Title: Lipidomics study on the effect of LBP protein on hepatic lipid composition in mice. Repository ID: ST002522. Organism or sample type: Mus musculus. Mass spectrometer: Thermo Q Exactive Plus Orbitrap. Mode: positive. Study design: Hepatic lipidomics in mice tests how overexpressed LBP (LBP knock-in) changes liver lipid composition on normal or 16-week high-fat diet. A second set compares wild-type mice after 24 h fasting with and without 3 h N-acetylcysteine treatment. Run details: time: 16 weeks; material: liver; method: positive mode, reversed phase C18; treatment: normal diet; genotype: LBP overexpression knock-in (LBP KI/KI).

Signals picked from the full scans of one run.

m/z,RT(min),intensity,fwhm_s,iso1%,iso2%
1151.8712,10.17,1.5e6,4,-,-
804.6267,10.17,1.1e6,8,35,-
932.6262,10.17,9.0e5,5,-,-
730.5414,10.17,8.1e5,7,56,-
399.7710,10.17,7.2e5,9,-,-
787.5484,10.17,6.1e5,5,-,-
780.6380,10.17,4.4e5,46,-,-
816.5647,10.17,4.2e5,5,-,-
235.2065,10.17,4.1e5,12,-,-
253.2173,10.17,4.1e5,60,-,-
384.3355,10.17,3.5e5,21,-,-
241.2172,10.17,3.0e5,9,-,-
1188.3741,10.19,9.9e5,7,-,-
1574.1195,10.19,9.0e5,6,-,-
1187.3675,10.19,8.2e5,7,-,-
760.9595,10.19,8.0e5,9,-,-
341.2333,10.19,2.2e5,15,-,-
202.8984,10.21,1.7e6,7,-,-
1602.1529,10.21,1.3e6,4,-,-
1212.8775,10.21,1.2e6,4,-,-
202.9044,10.21,1.1e6,7,-,-
796.5858,10.21,9.7e5,9,116,-
768.5561,10.21,9.6e5,6,-,-
1625.1326,10.21,6.8e5,5,-,-
1585.1147,10.21,6.4e5,8,-,-
869.6543,10.21,5.4e5,5,-,-
424.7792,10.21,4.1e5,5,-,-
227.1289,10.21,2.6e5,124,-,-
818.5731,10.23,8.3e5,7,82,-
809.0855,10.23,6.4e5,5,-,-
894.5563,10.23,5.2e5,7,-,-
858.6015,10.25,1.4e6,7,66,-
820.5861,10.25,6.2e5,13,115,-
890.5444,10.25,4.9e5,8,-,-
825.5629,10.25,4.4e5,6,-,-
783.6397,10.28,2.5e5,4,-,-
570.4602,10.28,1.2e5,7,-,-
790.5635,10.30,1.6e6,10,53,-
812.5471,10.30,6.2e5,9,-,-
835.5300,10.30,1.2e5,5,-,-
781.6417,10.30,1.2e5,5,-,-
295.9578,10.30,7.5e4,5,-,-
511.4746,10.30,7.1e4,5,-,-
587.4709,10.32,6.9e5,10,38,-
288.9230,10.32,4.5e5,9,-,-
582.5119,10.32,3.2e5,5,-,-
603.4425,10.32,1.6e5,5,-,-
576.4777,10.34,4.0e5,5,43,-
879.7444,10.34,3.9e5,5,53,-
220.9356,10.34,2.2e5,8,-,-
905.8385,10.34,1.9e5,7,-,-
897.7338,10.34,1.8e5,5,-,-
850.7886,10.34,1.7e5,5,-,-
900.8056,10.34,1.7e5,5,-,-
880.8361,10.34,1.5e5,7,-,-
853.7289,10.34,1.3e5,5,-,-
883.7718,10.34,1.2e5,5,-,-
857.7599,10.34,1.1e5,5,-,-
356.9107,10.34,1.0e5,5,-,-
504.3919,10.34,1.0e5,5,-,-
232.1170,10.34,8.5e4,7,-,-
512.4182,10.34,7.7e4,5,-,-
663.4991,10.37,1.6e6,7,45,-
658.5438,10.37,1.3e6,7,41,-
679.4733,10.37,4.8e5,5,-,-
686.5763,10.37,2.5e5,5,-,-
304.8959,10.37,1.7e5,7,-,-
702.5461,10.37,1.7e5,5,-,-
781.5611,10.37,1.2e5,7,-,-
687.2053,10.37,1.2e5,7,-,-
300.2629,10.37,8.2e4,7,-,-
818.6099,10.39,5.3e5,5,-,-
870.5567,10.41,1.1e6,7,48,-
866.5445,10.41,9.8e5,8,45,56
907.5584,10.41,7.2e5,7,-,-
893.5645,10.41,6.8e5,8,63,-
906.5554,10.41,6.2e5,8,-,-
202.1431,10.41,6.0e5,7,-,-
412.7788,10.41,5.9e5,7,36,-
938.5442,10.41,5.8e5,8,50,-
886.5300,10.41,5.7e5,8,49,-
805.5786,10.41,5.4e5,5,-,-
954.5191,10.41,3.8e5,8,83,-
995.5220,10.41,3.8e5,7,-,-
958.4791,10.41,3.0e5,8,-,-
1006.5348,10.41,2.9e5,8,101,-
245.1396,10.41,2.6e5,390,-,-
684.5584,10.41,2.4e5,8,-,-
854.5819,10.41,2.0e5,7,-,-
855.5813,10.41,1.9e5,7,-,-
757.5589,10.41,1.7e5,11,-,-
275.2017,10.41,1.6e5,24,-,-
299.2225,10.41,1.5e5,16,-,-
217.1962,10.41,1.4e5,104,-,-
315.2540,10.41,1.1e5,11,-,-
460.3651,10.41,1.1e5,38,-,-
797.5929,10.43,1.6e6,7,128,-
608.5279,10.43,1.4e6,7,-,-
736.5462,10.43,1.3e6,7,62,-
613.4832,10.43,1.1e6,13,49,-
830.6417,10.43,9.8e5,7,39,-
609.5321,10.43,8.7e5,5,-,-
928.5378,10.43,8.5e5,7,42,-
1471.0353,10.43,7.9e5,5,90,-
944.5625,10.43,7.5e5,9,81,-
845.6525,10.43,6.7e5,9,48,-
839.5727,10.43,6.5e5,7,59,-
723.5134,10.43,5.6e5,7,-,-
327.0791,10.43,5.6e5,7,-,-
786.2077,10.43,5.3e5,5,-,-
251.2017,10.43,4.8e5,459,-,-
844.6584,10.43,4.7e5,8,-,-
202.1490,10.43,4.3e5,7,-,-
1022.5055,10.43,3.0e5,7,-,-
202.3942,10.43,2.9e5,5,-,-
202.3995,10.43,2.8e5,5,-,-
1013.5621,10.43,2.7e5,8,-,-
1012.5498,10.43,2.4e5,12,-,-
922.5651,10.43,2.4e5,5,-,-
280.2364,10.43,2.2e5,105,-,-
237.1859,10.43,2.2e5,17,-,-
239.2016,10.43,2.1e5,16,-,-
221.1544,10.43,1.9e5,8,-,-
215.1287,10.43,1.8e5,20,-,-
551.5059,10.43,1.7e5,12,-,-
231.1237,10.43,1.7e5,23,-,-
701.4130,10.45,1.4e6,9,44,15
848.6189,10.45,1.4e6,7,49,-
748.5882,10.45,7.1e5,8,-,-
721.5108,10.45,4.0e5,8,-,-
722.5073,10.45,3.3e5,8,-,-
726.4663,10.45,3.3e5,7,-,-
329.2337,10.45,2.6e5,9,-,-
870.6029,10.45,2.2e5,7,-,-
223.1336,10.45,1.9e5,11,-,-
513.8451,10.45,1.3e5,30,-,-
278.2209,10.45,1.1e5,227,-,-
341.2698,10.45,1.1e5,20,-,-
876.8046,10.48,1.2e6,29,-,-
874.7884,10.48,8.9e5,12,-,-
881.7602,10.48,8.2e5,23,52,-
848.7732,10.48,3.6e5,17,-,-
740.5237,10.50,1.7e6,8,37,-
762.5056,10.50,5.7e5,5,-,-
577.5211,10.50,2.6e5,12,-,-
629.4576,10.52,2.9e5,11,-,-
1555.1604,10.52,2.2e5,5,-,-
943.4849,10.52,1.1e5,8,-,-
798.5437,10.52,1.1e5,5,-,-
627.5377,10.54,1.2e6,7,32,-
880.5094,10.54,7.4e5,8,57,22
875.7925,10.54,5.3e5,12,-,-
902.8207,10.54,5.0e5,19,65,-
904.8351,10.54,4.4e5,25,62,-
890.4653,10.54,4.4e5,8,47,27
822.4753,10.54,3.1e5,7,-,-
518.4078,10.54,2.3e5,59,-,-
636.5591,10.54,2.0e5,12,-,-
880.8350,10.54,1.8e5,10,-,-
858.5151,10.54,1.6e5,7,-,-
958.4516,10.54,1.5e5,7,-,-
824.4776,10.54,1.5e5,7,-,-
281.1758,10.54,1.2e5,26,-,-
907.7752,10.54,1.2e5,24,-,-
511.4746,10.54,1.2e5,18,-,-
763.5984,10.54,1.1e5,7,-,-
209.1182,10.54,1.0e5,25,-,-
329.2700,10.54,9.2e4,40,-,-
280.0978,10.54,8.0e4,13,-,-
328.2588,10.54,7.7e4,212,-,-
325.2024,10.54,7.2e4,192,-,-
820.6245,10.57,1.1e6,7,42,-
1580.0691,10.57,1.1e6,6,118,47
869.6774,10.57,8.8e5,7,61,-
855.6637,10.57,6.4e5,7,54,-
874.4908,10.57,6.3e5,8,41,-
852.5093,10.57,5.8e5,7,41,-
816.5531,10.57,5.6e5,7,65,-
1602.0503,10.57,5.4e5,6,90,43
365.1068,10.57,4.1e5,21,-,-
788.0325,10.57,3.8e5,6,-,-
878.8174,10.57,3.8e5,15,-,-
733.6259,10.57,3.6e5,6,70,-
910.4865,10.57,3.0e5,8,52,-
868.4817,10.57,3.0e5,7,56,46
568.5691,10.57,2.7e5,7,-,-
949.5069,10.57,2.2e5,8,-,-
828.4957,10.57,2.1e5,7,83,-
296.2315,10.57,2.1e5,237,-,-
1197.2957,10.57,2.0e5,6,-,-
314.2699,10.57,2.0e5,234,-,-
931.4685,10.57,1.5e5,6,-,-
930.8482,10.57,1.4e5,6,-,-
236.1684,10.57,1.3e5,10,-,-
237.1495,10.57,1.1e5,25,-,-
688.5944,10.57,9.2e4,11,-,-
999.4568,10.57,8.9e4,7,-,-
528.5010,10.57,6.8e4,15,-,-
263.1653,10.57,6.7e4,13,-,-
796.6250,10.59,7.0e5,6,53,-
824.6194,10.59,5.0e5,10,-,-
862.6360,10.59,2.6e5,6,-,-
942.4786,10.59,2.3e5,10,-,-
948.4958,10.59,2.0e5,10,-,-
932.4708,10.59,1.8e5,10,-,-
842.6060,10.59,1.8e5,7,-,-
838.5359,10.59,1.4e5,6,-,-
369.2652,10.59,9.2e4,104,-,-
556.5325,10.59,8.7e4,14,-,-
227.1651,10.59,8.7e4,11,-,-
259.1553,10.59,8.3e4,156,-,-
263.2019,10.59,8.2e4,214,-,-
791.6167,10.61,1.3e5,6,-,-
740.5611,10.61,9.5e4,7,-,-
718.5785,10.64,5.7e5,8,52,-
661.5551,10.64,2.2e5,6,-,-
822.6382,10.64,2.0e5,8,56,-
533.4568,10.64,1.1e5,28,-,-
655.4732,10.66,1.7e6,7,46,-
748.5890,10.66,9.7e5,7,49,-
662.5767,10.66,7.3e5,7,48,-
609.4556,10.66,4.0e5,26,45,-
617.5170,10.66,2.0e5,6,-,-
337.2749,10.66,1.6e5,15,-,-
1482.9098,10.68,1.5e6,7,79,37
1504.8922,10.68,1.4e6,6,84,42
858.6019,10.68,9.1e5,7,49,19
774.9319,10.68,8.2e5,7,80,-
1499.9376,10.68,4.2e5,7,90,55
760.9332,10.68,2.2e5,6,-,-
281.2123,10.68,1.1e5,371,-,-
902.5900,10.71,6.5e5,7,59,19
970.5779,10.71,1.2e5,5,-,-
489.4004,10.71,6.6e4,141,-,-
850.5761,10.73,8.2e5,8,56,27
794.6100,10.73,4.8e5,7,49,-
203.1517,10.73,4.4e5,7,-,-
745.6254,10.73,4.0e5,7,-,-
203.1579,10.73,2.6e5,7,-,-
203.4025,10.73,2.2e5,6,-,-
301.5425,10.73,1.4e5,11,-,-
813.5522,10.73,1.1e5,7,-,-
930.8516,10.73,9.3e4,7,-,-
290.2703,10.73,6.8e4,107,-,-
251.1653,10.73,6.5e4,205,-,-
1473.9214,10.75,1.4e6,8,77,36
761.9247,10.75,1.4e6,8,74,-
747.9253,10.75,5.5e5,8,82,-
835.2868,10.75,4.1e5,8,31,-
755.9118,10.75,2.9e5,7,77,-
782.5120,10.75,2.5e5,5,-,-
603.5376,10.75,2.5e5,5,-,-
1494.8470,10.75,2.3e5,7,91,-
766.9021,10.75,2.3e5,7,60,-
758.9161,10.75,2.3e5,5,91,-
1490.3670,10.75,2.2e5,5,51,-
1438.8857,10.75,2.0e5,5,-,-
715.5311,10.75,1.6e5,5,-,-
1500.8511,10.75,1.6e5,5,112,-
769.9116,10.75,1.5e5,5,-,-
1490.8676,10.75,1.2e5,5,95,-
886.4892,10.75,8.4e4,5,-,-
225.1497,10.75,7.6e4,207,-,-
373.2967,10.75,7.4e4,106,-,-
614.5747,10.75,6.9e4,50,-,-
788.5215,10.77,1.2e6,8,47,-
752.5627,10.77,9.9e5,7,43,-
796.5859,10.77,9.4e5,7,44,-
798.5447,10.77,5.6e5,7,50,-
1134.2009,10.77,4.0e5,7,77,-
728.9521,10.77,2.8e5,7,80,-
856.5094,10.77,2.7e5,8,45,-
1145.1917,10.77,1.9e5,5,96,-
850.4941,10.77,1.8e5,7,-,-
845.6769,10.77,1.6e5,5,-,-
866.4652,10.77,1.4e5,7,-,-
820.5269,10.77,1.3e5,5,-,-
241.1809,10.77,1.1e5,19,-,-
464.3759,10.77,1.0e5,38,-,-
829.9120,10.77,9.8e4,8,104,-
520.5840,10.77,9.7e4,15,-,-
864.5753,10.77,9.5e4,8,-,-
537.5378,10.77,9.4e4,15,-,-
324.2181,10.77,8.2e4,57,-,-
452.4846,10.80,7.1e5,7,34,-
806.5731,10.80,5.9e5,8,57,-
742.5761,10.80,4.3e5,5,-,-
846.6025,10.80,4.2e5,7,66,-
540.5376,10.80,2.5e5,7,-,-
562.5199,10.80,2.4e5,5,-,-
822.6022,10.80,2.1e5,8,-,-
1279.8329,10.80,1.4e5,5,-,-
828.5555,10.80,1.2e5,6,-,-
800.6205,10.82,9.1e5,10,47,-
894.3020,10.82,1.7e5,6,-,-
892.3021,10.82,1.6e5,6,-,-
228.2698,10.82,8.5e4,207,-,-
768.5928,10.84,2.3e5,8,57,-
1253.8157,10.87,1.2e5,11,70,-
1275.7965,10.87,1.0e5,6,-,-
679.4741,10.89,1.1e6,7,-,-
1100.3261,10.89,2.0e5,4,82,-
1237.8221,10.89,1.2e5,6,72,-
508.5845,10.91,5.7e5,7,36,-
1072.3143,10.91,5.6e5,7,100,98
434.8547,10.91,6.8e4,25,-,-
294.8798,10.91,6.6e4,27,-,-
684.5605,10.94,1.3e6,7,48,30
796.6260,10.94,7.2e5,7,53,-
705.4899,10.94,6.5e5,7,50,-
712.5926,10.94,2.2e5,7,59,-
601.4839,10.94,1.6e5,7,-,-
688.5920,10.94,8.2e4,13,-,-
362.9279,10.94,7.2e4,28,-,-
682.4917,10.94,7.2e4,8,-,-
778.5789,10.96,4.8e5,8,50,19
804.5552,10.96,1.7e5,8,-,-
800.5616,10.96,1.3e5,7,-,-
822.6421,10.96,1.2e5,7,-,-
754.5790,10.98,2.0e5,6,-,-
774.3218,10.98,1.7e5,6,-,-
366.8666,10.98,7.7e4,28,-,-
440.8716,10.98,7.3e4,25,-,-
794.5741,11.01,1.2e6,7,53,18
816.5560,11.01,4.1e5,6,45,-
822.6034,11.01,3.9e5,7,52,-
838.5401,11.01,1.7e5,6,-,-
890.5904,11.01,1.1e5,7,-,-
888.6532,11.01,1.0e5,6,-,-
452.4852,11.03,2.9e5,7,-,-
860.6192,11.03,2.4e5,7,-,-
627.5004,11.03,1.8e5,7,50,-
622.5447,11.03,9.1e4,8,-,-
792.5565,11.05,9.1e5,7,48,-
814.5377,11.05,3.7e5,7,51,-
884.6188,11.05,2.5e5,7,55,-
882.5259,11.05,9.8e4,6,-,-
820.6033,11.05,9.3e4,8,-,-
661.4699,11.08,9.4e4,10,-,-
812.6210,11.10,1.5e6,7,53,13
732.5582,11.10,1.9e5,8,46,-
551.6348,11.10,1.1e5,21,-,-
826.6362,11.10,7.0e4,10,-,-
774.5454,11.12,8.8e5,7,48,-
702.5474,11.12,5.5e5,8,50,-
796.5270,11.12,4.0e5,7,43,-
724.5299,11.12,1.8e5,7,-,-
1470.9133,11.12,1.4e5,6,-,-
746.5106,11.12,9.9e4,6,-,-
782.5738,11.15,1.5e6,8,46,-
772.6256,11.15,7.4e5,7,43,13
804.5557,11.15,4.6e5,6,44,-
778.5789,11.15,3.7e5,8,50,-
826.5379,11.15,1.8e5,6,50,-
800.5608,11.15,1.0e5,11,68,-
301.2176,11.17,1.3e6,7,22,-
539.4489,11.17,7.5e5,7,49,-
601.4978,11.17,6.4e5,7,33,-
616.5095,11.17,6.0e5,7,43,-
615.5140,11.17,3.5e5,6,-,-
595.4158,11.17,1.9e5,6,-,-
579.4421,11.17,1.8e5,7,-,-
550.6317,11.19,2.7e5,17,-,-
784.5875,11.24,9.6e5,7,44,-
852.5752,11.24,2.1e5,7,-,-
563.4677,11.24,1.2e5,6,-,-
655.4740,11.29,1.2e6,6,44,-
1470.9110,11.29,9.0e5,7,84,38
1492.8931,11.29,7.4e5,7,84,40
662.5746,11.29,5.8e5,7,40,-
768.9330,11.29,5.7e5,7,84,-
807.6394,11.29,5.0e5,7,41,-
826.6358,11.29,3.9e5,7,57,-
1487.9375,11.29,2.5e5,7,89,-
704.5637,11.29,2.1e5,7,37,-
589.4832,11.31,1.6e6,7,43,9
681.4888,11.31,6.9e5,7,47,-
605.4569,11.31,3.4e5,7,45,-
688.5915,11.31,3.2e5,7,58,-
819.6013,11.31,2.0e5,13,-,-
541.4596,11.31,1.6e5,7,-,-
849.6099,11.31,1.4e5,10,-,-
742.6163,11.31,1.1e5,6,-,-
660.5598,11.33,1.5e6,7,44,-
826.5759,11.33,1.2e6,7,46,18
781.6247,11.33,1.1e6,7,51,12
754.5788,11.33,8.3e5,6,48,-
584.5278,11.33,7.9e5,7,43,-
946.5764,11.33,3.3e5,7,58,-
930.5526,11.33,3.2e5,7,35,-
895.5803,11.33,3.0e5,7,33,-
847.6721,11.33,3.0e5,6,-,-
868.5600,11.33,3.0e5,7,59,41
872.5722,11.33,2.6e5,7,50,-
730.5780,11.33,2.4e5,7,-,-
846.6731,11.33,2.3e5,7,-,-
1204.7848,11.33,2.3e5,8,58,37
776.5615,11.33,2.3e5,6,45,-
888.5453,11.33,2.2e5,7,69,-
908.5723,11.33,2.1e5,7,58,-
